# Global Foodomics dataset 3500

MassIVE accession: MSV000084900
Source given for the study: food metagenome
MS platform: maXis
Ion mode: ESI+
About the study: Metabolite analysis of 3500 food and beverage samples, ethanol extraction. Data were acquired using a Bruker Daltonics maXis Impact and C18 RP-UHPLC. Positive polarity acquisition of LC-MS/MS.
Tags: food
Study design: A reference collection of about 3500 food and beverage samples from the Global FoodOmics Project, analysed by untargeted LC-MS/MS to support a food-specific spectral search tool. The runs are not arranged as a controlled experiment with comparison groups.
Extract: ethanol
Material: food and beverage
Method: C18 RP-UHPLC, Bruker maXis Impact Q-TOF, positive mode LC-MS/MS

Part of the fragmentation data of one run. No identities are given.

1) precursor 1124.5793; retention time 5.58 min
Product m/z, Abundance (%)
86.0943, 22
200.1000, 32
227.0983, 63
263.1353, 23
296.1960, 20
340.1797, 38
399.1933, 30
453.2406, 27
455.2590, 23
489.2327, 100
490.2348, 32
566.3172, 22
583.3166, 60
599.3044, 23
613.3293, 25
698.3730, 44
861.4348, 39
1071.5386, 21

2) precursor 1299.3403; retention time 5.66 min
Product m/z, Abundance (%)
199.1047, 11
227.1001, 23
263.1352, 25
280.1639, 10
340.1793, 24
346.1730, 15
489.2314, 100
490.2352, 27
541.2878, 9
583.3149, 22
584.3171, 11
585.3250, 10
613.3245, 10
665.3257, 13
875.4537, 21
1071.5376, 17
1151.6770, 9
1211.9685, 11

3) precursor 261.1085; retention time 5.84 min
Product m/z, Abundance (%)
103.0531, 14
121.0648, 5
131.0466, 100
132.0475, 10
145.0618, 5
159.0438, 6
161.0563, 6
189.0517, 73
190.0584, 7

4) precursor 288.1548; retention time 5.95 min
Product m/z, Abundance (%)
115.0533, 4
135.0411, 100
136.0489, 5
138.0900, 13
140.1041, 3
143.0472, 5
152.1089, 5
153.1124, 6
171.0402, 3
201.0525, 16
202.0557, 3
288.1570, 31

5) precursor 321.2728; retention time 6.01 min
Product m/z, Abundance (%)
127.0705, 8
139.0696, 5
209.1481, 100
210.1507, 14
321.2698, 16

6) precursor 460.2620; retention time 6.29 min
Product m/z, Abundance (%)
85.0254, 5
107.0839, 10
119.0835, 100
120.0878, 12
129.0556, 4
135.0792, 46
136.0811, 11
300.0722, 4
415.2065, 5

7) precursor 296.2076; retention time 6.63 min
Product m/z, Abundance (%)
211.0975, 4
229.1091, 25
247.1179, 81
248.1252, 12
251.1233, 5
265.1294, 100
266.1322, 19
267.1296, 5
276.1552, 8
283.1374, 8

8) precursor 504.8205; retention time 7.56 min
Product m/z, Abundance (%)
121.0629, 53
133.0831, 63
177.1092, 59
237.0942, 46
247.2016, 100
291.2331, 56

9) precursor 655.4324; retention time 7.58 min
Product m/z, Abundance (%)
337.0977, 23
339.2104, 100
340.2131, 9
357.2244, 6

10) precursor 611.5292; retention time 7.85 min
Product m/z, Abundance (%)
115.0841, 45
116.0878, 8
133.0949, 5
159.0741, 6
270.3128, 16
283.0899, 11
320.3283, 4
333.2904, 8
351.2586, 4
351.2983, 28
352.2882, 17
353.2876, 5
357.3058, 8
369.3067, 35
370.3089, 7
387.3225, 8
609.3928, 100
611.5297, 35

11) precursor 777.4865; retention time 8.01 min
Product m/z, Abundance (%)
86.0953, 8
146.9794, 37
184.0723, 100
185.0717, 8
231.1671, 12
262.2525, 26
308.3297, 10
421.4121, 22
422.4118, 9
500.4754, 26
501.4838, 16
518.4866, 45
519.4889, 21
520.5042, 9
575.4974, 24
597.4788, 35
721.4716, 39
722.4760, 15

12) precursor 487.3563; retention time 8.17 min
Product m/z, Abundance (%)
133.0985, 11
134.1046, 2
149.0950, 4
337.2052, 2
369.2066, 3
487.3565, 100

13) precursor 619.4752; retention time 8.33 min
Product m/z, Abundance (%)
124.9980, 3
184.0713, 100
185.0743, 6
393.9655, 3
415.9669, 2
455.9833, 2
475.9893, 3
477.9846, 6
540.0006, 17
558.0109, 6

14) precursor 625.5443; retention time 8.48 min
Product m/z, Abundance (%)
115.0848, 2
331.9534, 2
393.9677, 3
455.9830, 3
475.9871, 3
477.9851, 5
540.0010, 14
541.0021, 2
558.0117, 6
622.0225, 100
623.0259, 31
624.0280, 6

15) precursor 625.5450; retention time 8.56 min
Product m/z, Abundance (%)
115.0849, 3
365.3139, 2
383.3240, 2
393.9641, 2
455.9828, 3
475.9885, 3
477.9854, 6
540.0015, 14
541.0025, 3
558.0142, 5
622.0228, 100
623.0262, 28
624.0283, 6
625.5466, 2

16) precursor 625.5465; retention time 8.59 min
Product m/z, Abundance (%)
115.0853, 3
383.3255, 2
393.9676, 3
413.9734, 2
415.9662, 2
455.9821, 3
475.9894, 3
477.9847, 5
540.0012, 15
541.0013, 3
558.0119, 5
622.0230, 100
623.0258, 32
624.0314, 4
625.5443, 3

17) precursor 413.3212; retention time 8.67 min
Product m/z, Abundance (%)
337.2000, 11
338.2064, 6
339.2297, 6
413.3192, 100

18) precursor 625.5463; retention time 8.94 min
Product m/z, Abundance (%)
115.0851, 5
184.0717, 7
365.3148, 4
366.3033, 3
383.3243, 4
393.9680, 3
415.9688, 2
455.9844, 3
475.9885, 3
477.9877, 6
540.0005, 13
541.0032, 3
558.0137, 4
622.0237, 100
623.0260, 32
624.0300, 5
625.5474, 5

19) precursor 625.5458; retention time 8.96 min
Product m/z, Abundance (%)
115.0844, 7
184.0726, 4
365.3132, 4
366.3022, 3
383.3242, 5
393.9674, 3
455.9841, 3
475.9902, 3
477.9865, 5
540.0009, 13
541.0050, 3
558.0114, 5
622.0236, 100
623.0261, 32
624.0277, 5
625.5452, 5

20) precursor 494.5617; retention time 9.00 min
Product m/z, Abundance (%)
195.0987, 4
494.5627, 100

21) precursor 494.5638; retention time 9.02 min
Product m/z, Abundance (%)
127.1101, 3
321.1583, 3
492.5486, 3
494.5627, 100

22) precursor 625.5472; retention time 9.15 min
Product m/z, Abundance (%)
115.0848, 11
365.3133, 7
366.3005, 4
383.3235, 6
384.3242, 2
393.9669, 3
413.9733, 2
415.9703, 2
455.9830, 3
475.9879, 4
477.9844, 5
540.0008, 14
541.0094, 3
558.0108, 5
622.0237, 100
623.0271, 32
624.0300, 5
625.5456, 7

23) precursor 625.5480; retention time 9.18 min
Product m/z, Abundance (%)
115.0853, 9
365.3124, 6
366.3023, 3
383.3261, 6
393.9687, 2
455.9853, 3
475.9916, 3
477.9851, 6
540.0010, 12
541.0060, 3
558.0111, 4
622.0236, 100
623.0270, 33
624.0297, 7
625.5453, 8

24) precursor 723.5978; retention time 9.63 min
Product m/z, Abundance (%)
109.0972, 4
120.9633, 6
148.9952, 12
184.0720, 100
306.2758, 9
563.4920, 4
577.5146, 6
579.5127, 5
599.4904, 5
600.4985, 8
601.5074, 8
622.4810, 13
623.4928, 7
720.4570, 9
720.5479, 6
721.4725, 7
721.5514, 4
723.5946, 24

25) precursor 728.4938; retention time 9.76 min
Product m/z, Abundance (%)
124.9994, 2
148.9961, 3
164.0077, 2
184.0721, 100
185.0770, 4
337.0992, 3
466.5337, 3
575.4984, 7
576.4998, 3
587.4908, 3
589.5131, 4
599.4983, 3
601.5067, 3
726.5017, 3
728.4901, 27

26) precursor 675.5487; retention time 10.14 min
Product m/z, Abundance (%)
155.0078, 4
184.0714, 25
239.2349, 6
369.3015, 5
383.3133, 6
397.3297, 11
405.2962, 3
411.3452, 4
419.3118, 4
535.4648, 3
537.4798, 4
565.5149, 5
575.5002, 22
576.5029, 10
577.5046, 4
673.4418, 5
673.7734, 9
675.5493, 100

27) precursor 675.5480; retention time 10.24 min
Product m/z, Abundance (%)
95.0835, 3
109.1005, 4
184.0725, 8
369.2993, 3
383.3117, 4
397.3316, 9
398.3337, 4
411.3428, 4
412.3446, 4
419.3089, 6
565.5114, 7
566.5228, 2
575.5007, 26
576.5046, 6
577.5062, 3
587.4935, 3
673.7769, 3
675.5501, 100

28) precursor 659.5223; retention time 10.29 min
Product m/z, Abundance (%)
355.2838, 16
377.2688, 8
488.3782, 6
493.4236, 5
521.4564, 6
522.4576, 6
659.5178, 100

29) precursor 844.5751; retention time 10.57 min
Product m/z, Abundance (%)
99.0775, 2
115.0790, 4
184.0757, 2
186.1244, 3
195.0866, 3
215.1474, 3
233.1733, 2
389.2538, 5
447.2943, 4
505.3267, 5
563.3726, 4
621.4191, 3
675.5460, 17
676.5512, 6
679.4568, 6
737.5053, 3
782.5677, 3
844.5724, 100

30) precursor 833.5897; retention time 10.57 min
Product m/z, Abundance (%)
117.0897, 9
146.9805, 15
157.1022, 7
175.1308, 9
184.0725, 100
185.0752, 7
233.1731, 9
389.2517, 11
447.2929, 11
505.3328, 12
575.5013, 18
589.5087, 9
649.5087, 23
737.4999, 7
773.5074, 21
830.5457, 8
831.5588, 8
833.5864, 20

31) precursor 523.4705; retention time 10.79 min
Product m/z, Abundance (%)
85.1023, 26
381.3353, 21
520.5729, 38
523.4733, 100

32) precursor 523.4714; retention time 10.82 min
Product m/z, Abundance (%)
520.5756, 52
521.5832, 39
523.4731, 100

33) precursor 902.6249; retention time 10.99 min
Product m/z, Abundance (%)
117.0885, 3
175.1324, 6
331.2321, 2
447.2935, 3
505.3283, 4
563.3697, 4
621.4197, 3
622.4256, 3
679.4541, 4
737.5008, 4
738.5052, 2
795.5396, 3
796.5323, 2
853.5979, 3
902.6184, 100

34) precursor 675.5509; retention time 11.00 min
Product m/z, Abundance (%)
234.1554, 6
239.2376, 5
355.2804, 6
383.3120, 14
397.3276, 9
407.3083, 7
565.5182, 10
575.4985, 9
672.7834, 9
673.1182, 23
673.4461, 11
673.7866, 10
675.5502, 100

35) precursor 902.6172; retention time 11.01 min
Product m/z, Abundance (%)
117.0880, 3
186.1250, 4
313.1947, 4
389.2521, 3
447.2947, 3
505.3350, 4
563.3759, 3
679.4559, 3
737.5021, 4
795.5291, 3
900.1356, 4
902.6190, 100

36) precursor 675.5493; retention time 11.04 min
Product m/z, Abundance (%)
109.0989, 4
239.2339, 5
369.2996, 6
383.3129, 7
384.3219, 4
391.2798, 7
397.3324, 5
405.2976, 8
407.3120, 7
411.3566, 5
419.3172, 4
565.5216, 8
575.5044, 10
588.4955, 5
673.0957, 6
673.4465, 7
675.5508, 100

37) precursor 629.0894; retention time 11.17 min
Product m/z, Abundance (%)
380.2359, 4
389.2495, 4
447.2845, 6
467.3029, 4
505.3359, 4
621.4151, 4
629.0907, 100

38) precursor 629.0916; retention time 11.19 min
Product m/z, Abundance (%)
117.0900, 6
371.2395, 4
389.2522, 5
409.2640, 4
438.2790, 4
447.2918, 7
505.3309, 5
621.4162, 3
629.0883, 100

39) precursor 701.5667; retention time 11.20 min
Product m/z, Abundance (%)
148.9968, 6
397.3349, 12
409.3297, 13
419.3104, 7
551.5099, 7
552.5020, 7
563.4976, 14
573.4907, 8
575.5014, 19
576.5057, 7
577.5018, 5
591.5276, 8
600.5137, 7
698.4420, 13
698.9509, 6
699.4597, 8
699.4903, 8
701.5653, 100

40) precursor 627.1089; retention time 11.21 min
Product m/z, Abundance (%)
313.1943, 11
351.2214, 18
389.2527, 15
409.2656, 10
438.2825, 21
447.2883, 26
477.9941, 10
505.3388, 14
542.0093, 14
563.3670, 14
621.4178, 17
623.0350, 12
623.3790, 10
624.0284, 100

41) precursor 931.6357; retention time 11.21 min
Product m/z, Abundance (%)
157.1205, 3
184.0708, 8
331.2107, 3
389.2458, 3
447.2924, 3
505.3367, 3
506.3323, 3
563.3762, 6
679.4589, 4
680.4655, 2
737.4855, 5
738.5060, 3
760.5822, 6
761.5764, 3
795.5414, 6
853.5677, 3
931.6364, 100

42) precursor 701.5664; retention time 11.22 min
Product m/z, Abundance (%)
95.0850, 7
263.2373, 9
313.2719, 18
337.2712, 6
409.3253, 9
551.5009, 14
552.5125, 7
563.4992, 20
573.4872, 6
575.5028, 15
577.5209, 9
591.5324, 9
592.5295, 6
600.5219, 6
698.4491, 8
698.9410, 15
699.4817, 9
701.5675, 100

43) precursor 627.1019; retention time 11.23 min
Product m/z, Abundance (%)
389.2501, 9
438.7979, 8
447.2914, 10
467.2956, 11
467.8045, 8
563.3731, 9
623.0340, 13
624.0301, 100
624.3706, 16
624.4111, 8
625.0482, 11

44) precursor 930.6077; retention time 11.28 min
Product m/z, Abundance (%)
87.0416, 3
117.0895, 3
157.1201, 6
184.0724, 13
200.1209, 3
417.2377, 3
475.2881, 7
533.3350, 6
591.3762, 7
649.3990, 4
707.4514, 4
760.5807, 3
765.4868, 7
823.5284, 3
881.5770, 5
928.1295, 4
928.6438, 5
930.6142, 100

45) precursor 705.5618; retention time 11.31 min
Product m/z, Abundance (%)
155.0697, 12
355.2794, 6
407.3160, 7
410.3324, 5
449.3213, 13
551.5050, 13
563.4933, 16
564.5029, 11
573.4877, 11
574.4832, 7
577.5172, 13
578.5259, 4
601.5105, 6
702.5681, 28
703.4890, 5
703.5695, 10
705.5622, 100

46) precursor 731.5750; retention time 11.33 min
Product m/z, Abundance (%)
155.0656, 9
184.0725, 100
185.0746, 11
239.2368, 5
355.2809, 6
381.2956, 8
449.3282, 7
577.5192, 10
578.5214, 7
589.5216, 16
590.5165, 5
599.4989, 11
602.5128, 6
603.5318, 9
727.9720, 8
728.5831, 6
729.5703, 5
731.5764, 88

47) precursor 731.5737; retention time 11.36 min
Product m/z, Abundance (%)
155.0659, 5
184.0719, 100
195.0000, 7
197.0779, 6
239.2374, 4
449.3257, 9
577.5141, 9
578.5179, 6
589.5209, 16
590.5107, 5
599.5034, 14
600.4991, 4
603.5292, 7
604.5358, 4
727.9673, 4
728.5987, 9
729.4625, 5
731.5734, 84

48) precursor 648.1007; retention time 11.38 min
Product m/z, Abundance (%)
252.2619, 4
264.2686, 46
265.2674, 8
266.2831, 4
369.2961, 4
447.2971, 5
467.2943, 4
525.8423, 3
632.6311, 3
645.4861, 5
645.5420, 13
648.1027, 100

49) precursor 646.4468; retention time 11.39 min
Product m/z, Abundance (%)
117.0936, 16
175.1305, 13
252.2630, 22
264.2679, 100
265.2711, 18
282.2780, 27
331.2107, 13
369.2980, 21
405.3000, 14
409.2661, 17
447.2915, 17
505.3348, 22
537.4868, 17
554.3719, 15
632.6213, 14
644.1047, 17

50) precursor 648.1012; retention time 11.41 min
Product m/z, Abundance (%)
252.2698, 7
264.2685, 55
265.2664, 6
282.2742, 9
369.2948, 6
370.3061, 4
389.2534, 4
405.2932, 4
438.2905, 4
447.2841, 5
467.3054, 4
505.3363, 7
537.4809, 7
632.6334, 5
645.5422, 13
646.4183, 3
646.5455, 6
648.1012, 100

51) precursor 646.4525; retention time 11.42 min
Product m/z, Abundance (%)
264.2687, 100
282.2829, 21
351.2220, 13
355.2845, 13
369.3010, 24
380.2507, 13
383.3107, 19
389.2429, 20
409.2591, 14
505.3336, 10
537.4927, 19
538.4861, 12
563.3661, 16
621.4179, 12
632.6385, 10

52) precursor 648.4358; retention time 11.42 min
Product m/z, Abundance (%)
252.2637, 5
264.2658, 36
265.2703, 5
282.2772, 11
355.2820, 3
369.2970, 4
380.2447, 4
389.2446, 3
391.2829, 3
409.7736, 3
447.2863, 5
537.4859, 7
563.3756, 3
632.6331, 5
645.5361, 8
646.4226, 3
646.5481, 5
648.4360, 100

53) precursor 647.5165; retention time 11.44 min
Product m/z, Abundance (%)
252.2677, 11
264.2667, 74
265.2658, 7
282.2786, 10
369.3003, 16
380.2412, 8
383.3134, 11
391.2787, 8
409.2689, 7
447.2924, 6
496.3353, 8
505.3269, 8
537.4893, 10
559.4601, 7
563.3738, 6
632.6368, 7
645.5372, 22
647.5170, 100

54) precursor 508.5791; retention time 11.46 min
Product m/z, Abundance (%)
507.3312, 13
508.4979, 4
508.5785, 100

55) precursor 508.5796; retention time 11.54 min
Product m/z, Abundance (%)
256.2933, 4
508.5803, 100

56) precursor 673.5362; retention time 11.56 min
Product m/z, Abundance (%)
369.3014, 14
409.3319, 7
575.4904, 8
585.4786, 5
648.4370, 6
673.5341, 100

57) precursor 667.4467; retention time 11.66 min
Product m/z, Abundance (%)
175.1329, 4
380.7473, 2
417.2439, 3
423.2669, 3
423.7556, 3
438.2853, 3
438.7863, 5
447.2858, 5
452.2796, 3
467.3104, 3
505.3347, 3
533.3320, 3
583.3834, 3
648.6315, 3
649.4031, 3
651.4225, 3
651.7621, 5
667.4433, 100

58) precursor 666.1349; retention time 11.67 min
Product m/z, Abundance (%)
380.2473, 75
409.2621, 61
417.2444, 50
423.2639, 63
429.2773, 54
438.2824, 98
447.3010, 68
467.2906, 59
475.2758, 60
496.8341, 51
505.3319, 59
506.3302, 58
621.4182, 67
652.1002, 100

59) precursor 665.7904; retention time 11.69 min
Product m/z, Abundance (%)
175.1337, 38
313.1989, 51
322.1953, 43
409.2658, 34
447.2885, 97
448.3073, 33
467.3047, 54
475.2792, 51
505.3384, 59
510.3185, 54
525.3469, 38
563.3735, 100
568.3702, 33
621.4081, 61
651.4229, 49
651.7659, 44
663.4611, 38
663.7875, 40

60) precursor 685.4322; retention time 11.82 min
Product m/z, Abundance (%)
685.4318, 100

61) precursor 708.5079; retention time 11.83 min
Product m/z, Abundance (%)
439.2018, 11
495.2640, 59
496.2650, 24
497.2713, 3
551.3251, 85
552.3286, 36
553.3381, 4
607.3882, 100
608.3204, 4
608.3909, 40
609.3869, 7
663.4485, 67
664.4519, 42
665.4514, 9
705.7967, 5
706.1208, 2
708.5038, 3

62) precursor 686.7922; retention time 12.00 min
Product m/z, Abundance (%)
127.1070, 9
383.3102, 12
411.3458, 50
412.3228, 7
412.3487, 8
433.3305, 15
439.3766, 39
440.3846, 12
447.2811, 7
461.3555, 15
467.4078, 20
489.3939, 11
495.4278, 16
496.4456, 10
523.4659, 27
551.4960, 11
621.4163, 10
686.7965, 100

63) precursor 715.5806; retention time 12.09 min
Product m/z, Abundance (%)
155.1407, 4
411.3410, 11
433.3322, 6
437.3600, 7
459.3442, 5
460.3461, 3
465.3936, 5
493.4243, 5
549.4790, 5
551.4838, 4
577.5173, 10
578.5146, 4
712.4273, 6
715.5814, 100

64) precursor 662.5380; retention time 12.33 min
Product m/z, Abundance (%)
383.3133, 26
405.2932, 25
411.3449, 17
433.3308, 12
523.4764, 26
545.4477, 13
662.5405, 100

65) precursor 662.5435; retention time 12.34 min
Product m/z, Abundance (%)
211.2053, 13
383.3148, 34
405.2965, 24
411.3480, 29
495.2761, 12
523.4639, 23
524.4859, 10
545.4424, 14
662.5392, 100

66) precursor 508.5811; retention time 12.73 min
Product m/z, Abundance (%)
256.2615, 5
506.5642, 4
508.5807, 100

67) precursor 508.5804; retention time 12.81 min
Product m/z, Abundance (%)
507.3129, 5
508.5829, 100

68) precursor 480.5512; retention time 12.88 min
Product m/z, Abundance (%)
254.2858, 4
480.5497, 100

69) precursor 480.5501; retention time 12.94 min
Product m/z, Abundance (%)
228.2727, 5
480.5504, 100

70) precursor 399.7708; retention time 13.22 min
Product m/z, Abundance (%)
86.0965, 9
115.9622, 6
117.9581, 8
125.0002, 13
133.9722, 7
163.0155, 25
184.0744, 9
313.2042, 6
319.1921, 5
321.2082, 9
322.2093, 5
331.2173, 31
332.2234, 6
337.2050, 18
339.2210, 100
340.2242, 20
355.2160, 5
357.2303, 35
